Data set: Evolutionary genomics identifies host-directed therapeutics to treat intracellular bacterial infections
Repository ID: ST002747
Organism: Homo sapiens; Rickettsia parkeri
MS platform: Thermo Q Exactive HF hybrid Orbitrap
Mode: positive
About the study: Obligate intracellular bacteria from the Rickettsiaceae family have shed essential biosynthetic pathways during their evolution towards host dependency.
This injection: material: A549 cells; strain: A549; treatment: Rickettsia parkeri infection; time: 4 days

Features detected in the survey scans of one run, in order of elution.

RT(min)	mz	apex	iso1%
11.00	846.7925	2.0e6	76
11.00	664.4579	1.7e6	-
11.00	1300.2638	1.6e6	103
11.00	675.6768	1.4e6	-
11.00	681.4833	1.1e6	-
11.00	232.4618	1.1e6	-
11.01	1293.2186	3.4e6	102
11.01	694.6498	1.3e6	-
11.02	960.8395	5.0e6	73
11.02	896.8093	2.7e6	78
11.02	575.5036	3.7e6	-
11.02	980.9020	1.9e6	83
11.02	968.9027	1.7e6	-
11.02	1345.2496	1.3e6	84
11.02	611.5422	1.2e6	-
11.03	966.8476	5.7e6	77
11.03	301.7971	3.7e6	-
11.03	232.2111	1.8e6	-
11.03	889.7613	1.4e6	-
11.03	1036.9267	1.1e6	-
11.03	916.7810	1.0e6	-
11.04	934.7880	3.8e6	-
11.04	838.7848	3.6e6	68
11.04	922.8242	3.4e6	-
11.04	949.7613	1.1e6	-
11.04	859.7954	7.7e6	-
11.04	392.2280	3.8e6	-
11.04	232.2039	2.1e6	29
11.04	923.7471	2.0e6	-
11.06	949.8446	7.6e5	-
11.07	848.7683	1.7e6	-
11.07	933.7884	7.9e6	-
11.07	992.8618	2.6e6	93
11.07	923.8255	2.5e6	-
11.07	852.8381	1.6e6	-
11.07	232.4548	1.4e6	-
11.07	523.4726	1.1e6	-
11.07	1018.8791	1.1e6	-
11.08	986.8549	2.2e6	78
11.09	782.7600	1.1e7	68
11.09	1031.8833	4.5e6	-
11.09	509.4930	3.6e6	34
11.09	1056.8951	2.9e6	72
11.09	873.8101	1.6e6	-
11.09	866.8535	1.5e6	67
11.09	928.9424	1.4e6	63
11.09	948.8387	1.3e6	-
11.09	765.7332	9.8e5	-
11.09	869.7574	9.3e5	-
11.09	787.7144	8.6e5	-
11.09	549.4877	2.9e6	-
11.09	591.5352	8.1e5	-
11.11	872.8070	2.4e6	-
11.11	899.8262	1.5e6	-
11.11	853.8415	1.1e6	-
11.12	878.8543	8.6e6	58
11.12	892.8701	8.1e6	73
11.12	561.5246	7.5e6	43
11.12	1024.9270	6.6e6	75
11.12	791.7496	3.2e6	51
11.12	1012.8705	1.3e6	63
11.12	238.7077	1.2e6	-
11.12	550.4916	1.1e6	-
11.12	601.5198	1.1e6	49
11.12	921.8983	7.6e5	-
11.12	535.5089	1.0e7	39
11.12	1030.8788	6.0e6	-
11.12	837.8022	5.5e6	-
11.12	959.8041	5.0e6	-
11.12	813.7310	3.6e6	64
11.12	1019.8822	9.7e5	-
11.12	238.7152	7.9e5	-
11.13	537.5238	8.2e6	38
11.13	817.7644	3.9e6	62
11.13	301.7901	2.5e6	-
11.13	898.8232	2.3e6	-
11.13	1011.9135	1.6e6	-
11.13	587.5404	1.4e6	-
11.13	1082.9106	1.1e6	-
11.13	238.9587	9.0e5	-
11.13	870.7579	7.8e5	-
11.14	855.7219	8.0e5	-
11.14	905.8736	7.7e6	34
11.14	1038.9426	6.4e6	72
11.15	930.8860	4.5e6	71
11.15	589.5560	4.1e6	39
11.15	960.8026	2.9e6	-
11.15	895.7730	2.4e6	52
11.15	843.7808	1.9e6	64
11.15	1083.9145	8.4e5	-
11.17	839.7470	7.2e6	64
11.17	944.9020	5.4e6	66
11.17	1050.9430	3.3e6	-
11.17	565.5462	1.1e6	-
11.17	865.7618	3.6e6	66
11.17	1064.9578	3.4e6	-
11.19	921.7884	2.1e6	63
11.20	985.8200	3.1e6	71
11.20	1051.9460	2.8e6	-
11.20	1066.9649	1.5e6	-
